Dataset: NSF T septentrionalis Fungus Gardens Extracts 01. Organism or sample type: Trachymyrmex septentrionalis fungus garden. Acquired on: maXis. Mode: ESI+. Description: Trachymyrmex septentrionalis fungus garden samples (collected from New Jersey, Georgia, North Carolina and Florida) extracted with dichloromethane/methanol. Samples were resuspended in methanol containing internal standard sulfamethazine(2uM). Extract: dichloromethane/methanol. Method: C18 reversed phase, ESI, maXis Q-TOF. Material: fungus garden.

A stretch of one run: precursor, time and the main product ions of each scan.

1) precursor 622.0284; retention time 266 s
622.026|1.00
204.085|0.18
540.003|0.17
403.083|0.15
243.102|0.14
558.015|0.14
419.193|0.13
238.089|0.12
371.019|0.12
375.254|0.12
307.164|0.11
337.111|0.11
269.159|0.11
481.282|0.11
249.147|0.10
383.226|0.10
540.999|0.10
587.195|0.10
547.265|0.10
288.908|0.10
357.245|0.10
362.200|0.10
321.168|0.09
374.149|0.09
607.257|0.09
568.276|0.09
257.121|0.09
360.180|0.09

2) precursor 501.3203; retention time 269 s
501.317|1.00
483.314|0.68
237.165|0.38
437.302|0.27
499.294|0.23
455.337|0.23
301.181|0.21
498.298|0.21
277.183|0.20
247.170|0.19
259.096|0.19
379.058|0.19
299.200|0.19
404.211|0.19
257.119|0.19
199.074|0.18
175.108|0.18
216.121|0.18
353.236|0.18
423.238|0.18
347.224|0.17
435.235|0.17
448.718|0.17
285.132|0.17
312.160|0.17
387.224|0.17
321.153|0.16
325.211|0.16

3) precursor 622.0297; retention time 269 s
622.024|1.00
502.179|0.16
540.006|0.14
216.128|0.12
292.160|0.12
330.048|0.11
225.104|0.11
471.243|0.11
497.349|0.11
367.225|0.10
602.227|0.09
417.191|0.09
434.073|0.08
339.190|0.08
431.311|0.08
583.272|0.08
336.074|0.08
415.971|0.08
541.002|0.08
338.108|0.08
563.208|0.08
175.144|0.08
274.178|0.07
237.177|0.07
232.077|0.07
339.150|0.07
521.207|0.07
494.215|0.07

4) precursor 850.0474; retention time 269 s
808.004|1.00
497.177|0.59
498.184|0.25
809.001|0.25
541.754|0.17
607.293|0.14
478.575|0.13
571.306|0.13
549.308|0.13
209.131|0.12
833.314|0.12
520.268|0.12
511.291|0.12
271.041|0.12
346.170|0.11
365.071|0.11
496.274|0.11
538.621|0.11
263.108|0.10
440.154|0.10
239.132|0.10
361.102|0.10
399.227|0.10
187.079|0.10
334.206|0.10
457.218|0.10
502.356|0.10
823.440|0.10

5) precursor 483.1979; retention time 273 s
237.075|1.00
483.200|0.38
183.112|0.19
231.177|0.16
481.285|0.15
318.175|0.15
237.120|0.13
238.072|0.13
269.118|0.13
191.123|0.12
393.221|0.12
263.064|0.11
224.097|0.11
327.127|0.11
172.139|0.11
367.264|0.10
467.315|0.10
367.150|0.10
175.117|0.10
215.104|0.10
247.113|0.10
382.042|0.10
185.128|0.10
343.204|0.09
261.142|0.09
323.243|0.09
389.222|0.09
253.193|0.09

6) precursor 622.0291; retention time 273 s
622.028|1.00
317.063|0.36
540.002|0.14
383.107|0.14
496.253|0.12
620.309|0.11
263.165|0.10
235.052|0.10
335.200|0.10
487.169|0.10
467.204|0.09
547.214|0.09
592.259|0.09
337.686|0.08
521.093|0.08
595.272|0.08
557.281|0.08
205.083|0.08
175.075|0.08
524.252|0.08
513.265|0.07
319.180|0.07
542.251|0.07
288.043|0.07
411.286|0.07
416.303|0.07
425.179|0.07
587.145|0.07

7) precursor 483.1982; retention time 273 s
237.073|1.00
483.195|0.59
189.129|0.24
189.170|0.18
173.139|0.16
393.074|0.13
269.189|0.11
260.097|0.11
216.118|0.11
368.127|0.11
215.103|0.10
301.178|0.10
255.135|0.10
368.154|0.09
267.175|0.09
367.282|0.09
221.281|0.09
394.126|0.09
218.129|0.09
349.119|0.09
395.292|0.09
225.120|0.09
373.280|0.09
431.160|0.09
203.122|0.09
326.123|0.09
400.208|0.09
185.129|0.09

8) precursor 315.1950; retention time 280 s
189.093|1.00
315.198|0.64
195.118|0.43
254.160|0.43
251.176|0.43
269.185|0.41
171.077|0.28
209.133|0.28
193.101|0.28
271.162|0.26
223.124|0.23
198.140|0.23
269.062|0.22
253.189|0.20
197.130|0.19
253.162|0.19
268.177|0.19
222.137|0.18
282.159|0.18
184.126|0.18
201.101|0.18
207.108|0.17
273.150|0.17
220.039|0.17
195.180|0.17
181.098|0.17
199.159|0.17
217.186|0.17

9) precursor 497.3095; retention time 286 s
369.279|1.00
398.277|0.51
397.271|0.47
370.278|0.28
309.259|0.28
495.269|0.28
345.275|0.22
215.145|0.21
351.267|0.19
211.151|0.17
356.270|0.17
323.070|0.17
287.164|0.16
245.121|0.16
289.177|0.15
443.278|0.14
245.220|0.14
373.271|0.14
235.171|0.14
213.092|0.13
346.283|0.13
239.180|0.13
379.267|0.13
289.262|0.13
241.171|0.12
271.170|0.12
387.292|0.12
213.128|0.12

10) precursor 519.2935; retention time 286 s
519.296|1.00
461.251|0.84
462.249|0.37
443.240|0.33
501.285|0.23
315.160|0.19
289.179|0.18
191.186|0.16
175.153|0.16
347.221|0.15
448.413|0.15
365.216|0.14
363.227|0.14
341.102|0.13
517.304|0.13
269.153|0.13
267.187|0.13
193.122|0.13
257.186|0.13
276.077|0.13
517.276|0.12
504.258|0.12
455.310|0.12
516.570|0.12
398.687|0.12
386.222|0.11
186.134|0.11
377.256|0.11

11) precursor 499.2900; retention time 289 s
499.289|1.00
497.325|0.17
221.157|0.16
269.193|0.16
387.265|0.15
435.280|0.14
215.102|0.13
311.195|0.13
427.204|0.12
345.220|0.12
398.271|0.12
168.068|0.12
303.110|0.11
339.154|0.11
483.269|0.11
360.096|0.10
224.145|0.10
378.257|0.10
292.911|0.10
300.175|0.10
298.181|0.10
409.176|0.09
373.270|0.09
269.219|0.09
298.057|0.09
304.166|0.09
207.032|0.09
223.140|0.09

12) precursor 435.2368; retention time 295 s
199.148|1.00
307.206|0.40
201.092|0.39
335.200|0.34
243.135|0.24
278.168|0.24
280.181|0.23
260.166|0.23
379.288|0.22
229.119|0.21
261.110|0.21
263.138|0.21
219.099|0.20
240.179|0.20
241.126|0.20
279.205|0.19
235.166|0.19
270.226|0.19
268.154|0.18
269.190|0.17
297.166|0.17
321.171|0.17
353.209|0.17
249.130|0.17
199.115|0.17
281.186|0.17
234.179|0.16
303.165|0.16

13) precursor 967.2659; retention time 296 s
177.053|1.00
287.056|0.73
288.057|0.30
337.099|0.23
201.052|0.21
178.056|0.19
744.088|0.19
567.246|0.18
477.196|0.17
179.078|0.16
325.109|0.16
355.137|0.16
303.161|0.16
511.295|0.15
780.218|0.15
425.272|0.15
319.230|0.15
304.077|0.14
379.257|0.13
389.095|0.13
666.589|0.13
871.307|0.13
802.396|0.13
371.226|0.12
559.077|0.12
795.287|0.12
411.148|0.12
767.131|0.12

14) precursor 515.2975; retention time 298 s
515.301|1.00
513.281|0.25
497.281|0.15
435.285|0.14
340.210|0.12
173.133|0.12
256.882|0.12
313.148|0.12
310.197|0.12
513.317|0.12
185.128|0.11
205.157|0.11
273.176|0.11
369.129|0.10
397.266|0.10
166.866|0.10
287.131|0.10
234.130|0.10
211.150|0.10
195.105|0.09
259.135|0.09
499.252|0.09
242.954|0.09
253.157|0.09
331.154|0.09
341.236|0.09
499.300|0.09
213.134|0.09

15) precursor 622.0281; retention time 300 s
622.034|1.00
457.299|0.20
411.285|0.15
541.273|0.14
227.108|0.14
620.274|0.11
602.331|0.11
468.298|0.11
559.287|0.11
265.141|0.10
539.997|0.10
587.259|0.10
477.975|0.10
280.234|0.10
209.131|0.09
584.781|0.09
503.220|0.09
610.318|0.08
543.238|0.08
553.351|0.08
306.059|0.08
348.276|0.08
370.257|0.08
483.735|0.08
203.136|0.08
604.173|0.08
277.222|0.08
565.257|0.08

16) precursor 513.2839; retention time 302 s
513.290|1.00
387.210|0.41
187.155|0.29
511.302|0.29
471.308|0.25
455.280|0.23
282.185|0.21
449.275|0.21
494.199|0.20
495.289|0.19
293.194|0.19
379.040|0.19
389.201|0.19
389.247|0.19
205.160|0.18
232.165|0.17
251.172|0.17
511.263|0.17
228.038|0.17
479.271|0.16
491.221|0.16
415.209|0.16
481.179|0.16
341.180|0.16
453.950|0.16
495.117|0.16
246.228|0.15
285.192|0.15

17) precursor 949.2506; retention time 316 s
337.108|1.00
287.054|0.66
325.108|0.66
201.055|0.48
305.081|0.32
664.220|0.29
355.124|0.28
664.556|0.20
519.118|0.19
505.267|0.15
369.164|0.15
618.524|0.14
231.058|0.14
349.189|0.13
356.116|0.13
577.329|0.13
608.227|0.13
573.129|0.13
605.216|0.13
663.195|0.13
469.287|0.13
740.194|0.13
498.319|0.12
515.289|0.12
684.546|0.12
423.004|0.12
516.464|0.12
558.185|0.12

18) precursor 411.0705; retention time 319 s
361.030|1.00
379.029|0.20
335.112|0.19
255.172|0.18
299.208|0.17
305.119|0.17
299.071|0.16
311.159|0.16
191.178|0.15
409.279|0.15
325.014|0.15
195.069|0.14
189.057|0.13
257.231|0.12
291.120|0.12
344.034|0.12
346.162|0.12
317.188|0.12
366.116|0.12
265.143|0.11
343.008|0.11
347.229|0.11
280.093|0.11
292.093|0.11
408.247|0.11
326.003|0.11
354.217|0.10
231.211|0.09

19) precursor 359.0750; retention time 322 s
344.050|1.00
359.073|0.52
328.059|0.47
299.052|0.29
315.046|0.26
313.031|0.25
329.028|0.23
327.052|0.18
203.144|0.15
183.043|0.14
329.059|0.14
316.058|0.12
314.005|0.12
255.030|0.12
221.117|0.11
211.038|0.11
241.016|0.11
330.044|0.11
303.161|0.11
296.999|0.10
275.063|0.10
326.041|0.10
269.039|0.10
243.142|0.09
343.044|0.09
295.187|0.09
245.188|0.08
341.028|0.08

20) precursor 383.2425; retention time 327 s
295.150|1.00
335.213|0.24
202.173|0.23
296.150|0.22
313.069|0.16
247.956|0.15
297.071|0.14
363.198|0.14
178.959|0.13
213.084|0.13
239.099|0.13
352.213|0.13
313.041|0.12
245.156|0.11
277.122|0.11
264.198|0.11
173.134|0.11
296.015|0.11
305.251|0.11
367.156|0.10
381.249|0.10
252.236|0.10
326.942|0.10
338.324|0.10
351.125|0.10
317.196|0.09
280.198|0.09
368.192|0.09

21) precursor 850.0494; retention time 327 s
808.000|1.00
809.008|0.20
581.332|0.16
177.090|0.16
528.599|0.15
847.193|0.15
419.482|0.15
669.705|0.15
334.170|0.14
522.230|0.14
820.185|0.13
796.424|0.13
549.230|0.13
714.634|0.13
264.219|0.13
361.191|0.13
279.102|0.13
500.362|0.13
529.321|0.12
708.261|0.12
487.278|0.12
555.284|0.12
667.403|0.12
699.984|0.12
369.160|0.11
811.008|0.11
469.139|0.11
500.272|0.11

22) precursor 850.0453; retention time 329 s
808.000|1.00
751.044|0.14
632.850|0.12
407.118|0.12
182.097|0.11
505.233|0.11
350.017|0.10
514.153|0.10
604.345|0.10
847.565|0.10
808.373|0.10
397.108|0.10
425.181|0.10
710.334|0.10
315.015|0.09
438.234|0.09
315.135|0.09
333.242|0.09
679.269|0.09
469.327|0.09
795.533|0.09
413.256|0.09
643.123|0.09
808.099|0.09
445.267|0.08
738.007|0.08
567.236|0.08
313.220|0.08

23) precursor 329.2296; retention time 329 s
329.231|1.00
285.180|0.17
196.000|0.15
207.100|0.14
197.092|0.14
239.180|0.13
203.103|0.12
274.181|0.11
191.121|0.08
217.141|0.07
313.071|0.06

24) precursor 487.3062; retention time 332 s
173.132|1.00
215.147|0.91
233.156|0.65
287.234|0.63
212.112|0.56
187.146|0.54
395.296|0.53
191.071|0.48
441.332|0.48
295.135|0.47
214.131|0.44
469.335|0.43
423.316|0.41
198.108|0.40
270.120|0.38
281.198|0.38
250.124|0.38
305.188|0.37
257.239|0.37
231.217|0.34
245.226|0.34
293.171|0.34
244.051|0.34
244.080|0.33
291.210|0.33
300.144|0.33
207.174|0.32
228.145|0.32

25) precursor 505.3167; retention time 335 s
505.312|1.00
487.293|0.31
490.304|0.27
283.201|0.21
364.097|0.21
285.035|0.19
391.178|0.19
213.169|0.18
179.142|0.18
217.123|0.17
408.336|0.17
248.009|0.17
323.059|0.17
243.177|0.17
394.338|0.17
248.110|0.16
257.199|0.16
260.966|0.16
257.111|0.16
406.280|0.16
486.332|0.15
309.221|0.15
366.285|0.15
197.100|0.15
333.166|0.15
194.093|0.15
261.194|0.15
225.076|0.14

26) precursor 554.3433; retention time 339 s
184.074|1.00
277.092|0.29
203.180|0.23
515.224|0.21
480.026|0.19
489.299|0.19
372.165|0.16
187.108|0.15
241.160|0.15
318.157|0.15
343.172|0.15
437.190|0.14
466.983|0.14
311.229|0.14
243.208|0.14
275.199|0.13
493.308|0.13
537.304|0.13
546.967|0.13
298.203|0.13
317.176|0.13
343.008|0.13
491.251|0.13
511.332|0.12
519.347|0.12
338.104|0.12
363.260|0.12
446.274|0.12

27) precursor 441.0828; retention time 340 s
379.032|1.00
361.019|0.58
343.009|0.47
425.340|0.19
325.000|0.18
275.212|0.16
304.277|0.16
359.264|0.15
214.919|0.15
349.018|0.15
425.200|0.14
189.127|0.14
194.999|0.14
376.989|0.14
247.085|0.12
197.086|0.12
421.303|0.12
287.235|0.12
381.038|0.12
285.181|0.12
239.140|0.12
380.044|0.12
237.131|0.11
243.140|0.11
351.272|0.11
281.067|0.11
397.255|0.11
439.320|0.11

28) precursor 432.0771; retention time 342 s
379.035|1.00
361.019|0.78
343.013|0.49
430.248|0.22
177.164|0.21
198.152|0.19
381.058|0.18
341.245|0.18
171.119|0.18
385.029|0.17
307.193|0.17
299.131|0.17
406.041|0.16
255.203|0.15
269.189|0.14
380.046|0.14
430.289|0.14
187.145|0.14
347.106|0.13
416.240|0.13
231.175|0.13
213.012|0.13
216.115|0.12
331.111|0.12
361.169|0.12
389.232|0.11
275.234|0.11
399.187|0.11

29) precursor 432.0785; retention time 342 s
379.033|1.00
361.021|0.60
225.154|0.25
379.227|0.23
257.071|0.23
343.021|0.22
325.003|0.21
362.031|0.21
326.002|0.21
184.056|0.20
361.161|0.19
216.145|0.18
359.181|0.18
327.168|0.17
247.166|0.17
315.158|0.17
319.180|0.17
363.153|0.16
368.349|0.14
287.155|0.14
367.184|0.14
252.117|0.14
271.210|0.13
293.137|0.13
393.159|0.13
301.180|0.13
287.204|0.13
234.111|0.13

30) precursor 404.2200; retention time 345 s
331.131|1.00
175.016|0.29
332.136|0.27
231.078|0.16
275.068|0.13
295.111|0.11
359.245|0.10
387.190|0.10
181.049|0.09
275.116|0.08
256.969|0.08
204.118|0.07
227.052|0.06
331.335|0.06
190.074|0.06
402.267|0.06
247.096|0.05
281.194|0.05
378.056|0.05
349.162|0.05
373.159|0.05
283.096|0.04
348.162|0.04
386.256|0.04
393.185|0.04
167.039|0.03
335.218|0.03

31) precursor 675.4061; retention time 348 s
261.110|1.00
349.197|0.39
437.194|0.33
262.121|0.23
350.201|0.21
410.102|0.19
369.197|0.19
179.065|0.19
281.203|0.18
413.652|0.17
282.152|0.17
191.179|0.16
259.131|0.16
233.115|0.16
438.025|0.15
545.349|0.15
438.207|0.15
265.074|0.15
507.491|0.15
202.128|0.14
249.147|0.14
333.000|0.14
623.200|0.14
349.277|0.14
335.224|0.13
567.245|0.13
273.224|0.12
411.017|0.12

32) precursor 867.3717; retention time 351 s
453.169|1.00
454.170|0.39
437.196|0.11
455.170|0.07
736.756|0.04
297.053|0.04
182.055|0.04
590.229|0.03
442.763|0.03
438.196|0.03
719.962|0.03
439.222|0.03
444.203|0.03
511.110|0.03
308.256|0.03
325.195|0.03
203.045|0.03
300.208|0.03
793.333|0.03
625.002|0.03
542.514|0.03
580.260|0.03
598.298|0.03
399.004|0.03
335.216|0.02
321.224|0.02
453.270|0.02
573.172|0.02

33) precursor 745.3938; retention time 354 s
437.193|1.00
331.189|0.35
438.196|0.22
332.190|0.05
439.192|0.05
415.208|0.04
709.483|0.04
543.242|0.03
437.109|0.03
513.316|0.03
384.967|0.03
409.176|0.03
425.202|0.03
490.749|0.02
217.084|0.02
288.063|0.02
181.124|0.02
437.291|0.02
303.055|0.02
387.082|0.02
485.293|0.02
295.161|0.02
448.489|0.02
445.664|0.02
432.231|0.02
261.030|0.02
667.146|0.02
726.054|0.02

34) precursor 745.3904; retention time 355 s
437.190|1.00
331.187|0.32
438.198|0.16
332.190|0.14
333.197|0.07
418.253|0.06
575.609|0.06
336.121|0.05
547.244|0.04
743.375|0.04
575.361|0.04
724.991|0.04
563.504|0.04
336.272|0.04
548.179|0.04
560.261|0.04
351.199|0.04
353.948|0.04
479.139|0.04
461.239|0.04
449.095|0.04
589.114|0.04
470.045|0.03
261.027|0.03
382.078|0.03
742.429|0.03
243.134|0.03
344.972|0.03

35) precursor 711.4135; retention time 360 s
411.206|1.00
393.196|0.73
412.203|0.40
375.184|0.39
367.208|0.37
653.279|0.32
394.201|0.30
711.415|0.30
349.205|0.22
365.201|0.21
445.814|0.16
371.180|0.16
393.251|0.15
654.290|0.13
395.215|0.13
345.162|0.13
415.206|0.12
289.084|0.12
554.813|0.12
546.781|0.12
282.094|0.11
368.224|0.11
709.409|0.11
383.130|0.11
533.239|0.11
574.052|0.10
409.668|0.10
319.221|0.10

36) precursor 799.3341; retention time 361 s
799.340|1.00
739.313|0.59
237.161|0.20
740.306|0.16
298.199|0.15
455.211|0.14
611.288|0.14
478.285|0.14
536.700|0.14
393.162|0.14
620.287|0.13
268.032|0.12
335.219|0.12
436.073|0.12
688.438|0.12
629.388|0.11
363.213|0.11
523.174|0.11
367.298|0.11
297.190|0.10
681.306|0.10
652.377|0.10
358.137|0.10
583.340|0.10
641.348|0.10
393.194|0.09
461.186|0.09
625.198|0.09

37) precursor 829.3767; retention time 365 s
515.263|1.00
516.269|0.25
337.103|0.22
338.110|0.12
517.267|0.06
337.277|0.03
660.242|0.03
392.207|0.03
749.042|0.03
301.176|0.03
724.209|0.03
549.661|0.03
438.065|0.03
526.677|0.03
531.243|0.03
192.137|0.03
341.261|0.03
739.326|0.03
280.234|0.02
339.111|0.02
303.048|0.02
375.145|0.02
419.028|0.02
448.182|0.02
461.016|0.02
259.141|0.02
286.193|0.02
457.349|0.02

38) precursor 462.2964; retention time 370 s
337.272|1.00
338.281|0.28
182.057|0.28
245.057|0.14
445.204|0.14
304.866|0.13
263.247|0.12
297.191|0.11
177.164|0.11
249.233|0.11
179.105|0.11
265.169|0.11
199.113|0.10
333.244|0.10
215.182|0.10
201.132|0.10
447.229|0.09
350.221|0.09
428.313|0.09
392.183|0.09
259.996|0.08
284.172|0.08
303.172|0.08
225.110|0.08
389.162|0.08
349.141|0.07
201.161|0.07
287.151|0.07

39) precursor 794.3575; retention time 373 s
794.358|1.00
734.339|0.58
735.330|0.30
352.223|0.13
292.208|0.11
357.206|0.10
455.691|0.09
674.304|0.09
463.163|0.09
614.301|0.09
456.198|0.07
339.186|0.07
453.162|0.07
495.287|0.07
283.987|0.07
610.171|0.07
205.122|0.07
515.248|0.06
179.085|0.06
675.309|0.06
776.480|0.06
536.394|0.06
207.111|0.06
395.199|0.06
270.025|0.06
523.290|0.06
335.222|0.05
413.258|0.05

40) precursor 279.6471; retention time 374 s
240.098|1.00
229.071|0.36
184.078|0.34
225.105|0.21
265.092|0.20
228.054|0.19
241.100|0.18
258.045|0.17
207.112|0.16
217.129|0.16

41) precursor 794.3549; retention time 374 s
794.353|1.00
734.338|0.47
735.344|0.30
674.310|0.18
293.208|0.11
352.236|0.08
474.855|0.07
675.345|0.07
481.303|0.07
734.438|0.07
271.030|0.06
317.131|0.06
615.305|0.06
779.454|0.06
625.346|0.06
705.405|0.06
341.181|0.06
659.518|0.06
353.197|0.06
721.364|0.06
543.115|0.05
251.149|0.05
287.170|0.05
337.277|0.05
427.446|0.05
677.294|0.05
355.102|0.05
202.875|0.05

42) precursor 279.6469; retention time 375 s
240.100|1.00
222.231|0.61
228.978|0.59
264.135|0.59
196.063|0.49
181.025|0.47
201.043|0.45
212.114|0.42
184.072|0.40
188.071|0.40
233.044|0.36
277.223|0.35
260.240|0.31
229.093|0.30
212.139|0.29
191.143|0.28
230.070|0.27
258.047|0.25
268.226|0.24
236.173|0.24
251.018|0.21
199.220|0.10

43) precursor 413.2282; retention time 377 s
413.228|1.00
397.219|0.08
398.223|0.07
285.180|0.06
291.928|0.06
289.087|0.05
302.150|0.05
364.221|0.05
358.842|0.05
191.182|0.05
245.161|0.04
298.877|0.04
264.836|0.04
378.197|0.04
191.146|0.04
313.213|0.04
329.193|0.04
233.112|0.04
353.159|0.04
382.236|0.04
384.211|0.04
282.149|0.04
310.063|0.04
365.213|0.04
257.177|0.04
305.284|0.04
411.343|0.04
405.272|0.04

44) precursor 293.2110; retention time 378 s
293.207|1.00
189.109|0.11
255.957|0.10
180.070|0.08
189.165|0.08
246.126|0.08
214.133|0.07
228.850|0.07
275.197|0.04

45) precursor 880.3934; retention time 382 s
880.395|1.00
820.373|0.26
821.382|0.14
822.398|0.06
498.552|0.06
251.159|0.05
178.026|0.05
189.125|0.05
367.175|0.05
504.150|0.04
709.035|0.04
280.994|0.04
375.158|0.04
789.073|0.04
323.194|0.04
474.270|0.04
700.337|0.04
754.240|0.04
340.988|0.04
538.979|0.04
698.679|0.04
438.260|0.04
318.226|0.04
379.234|0.04
214.093|0.04
313.103|0.04
539.249|0.04
385.991|0.04

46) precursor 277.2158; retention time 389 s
224.128|1.00
195.088|0.10
245.080|0.10
205.049|0.09
250.140|0.08
218.202|0.08
197.047|0.07
231.084|0.03

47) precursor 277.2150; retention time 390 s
224.127|1.00
244.002|0.10
192.091|0.09
215.028|0.09
227.007|0.06
260.085|0.04

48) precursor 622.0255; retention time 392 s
622.034|1.00
332.228|0.28
427.352|0.28
603.396|0.23
229.116|0.19
619.398|0.18
199.031|0.16
321.147|0.16
510.196|0.15
522.514|0.15
575.257|0.15
249.167|0.15
323.164|0.15
275.204|0.15
609.361|0.15
336.188|0.14
366.101|0.14
379.087|0.14
534.230|0.13
561.299|0.13
287.026|0.13
328.190|0.12
342.213|0.12
549.180|0.12
259.075|0.12
588.335|0.12
406.016|0.12
619.301|0.12

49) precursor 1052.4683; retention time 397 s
1052.467|1.00
992.454|0.24
544.337|0.17
993.446|0.11
392.938|0.10
1003.090|0.07
365.224|0.07
929.139|0.07
307.124|0.07
972.855|0.06
671.333|0.06
1037.436|0.06
827.139|0.06
1018.440|0.06
842.939|0.06
902.396|0.06
685.060|0.06
651.337|0.06
723.398|0.06
571.127|0.06
725.285|0.06
225.163|0.06
575.303|0.06
586.273|0.05
345.101|0.05
811.113|0.05
550.310|0.05
644.432|0.05

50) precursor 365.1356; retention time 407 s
365.137|1.00
233.187|0.14
177.129|0.11
238.251|0.10
243.102|0.10
295.201|0.10
284.330|0.09
171.141|0.08
273.092|0.08
357.277|0.06
255.850|0.04

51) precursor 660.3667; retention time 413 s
365.131|1.00
366.137|0.18
454.294|0.12
180.094|0.12
485.222|0.12
510.277|0.11
498.779|0.11
241.156|0.11
173.133|0.11
348.168|0.11
226.045|0.10
267.206|0.10
454.869|0.10
566.316|0.10
504.158|0.10
249.156|0.09
268.974|0.09
308.942|0.09
521.134|0.09
623.183|0.09
364.280|0.09
269.184|0.08
345.273|0.08
440.825|0.08
540.235|0.08
229.114|0.08
362.171|0.08
442.275|0.08
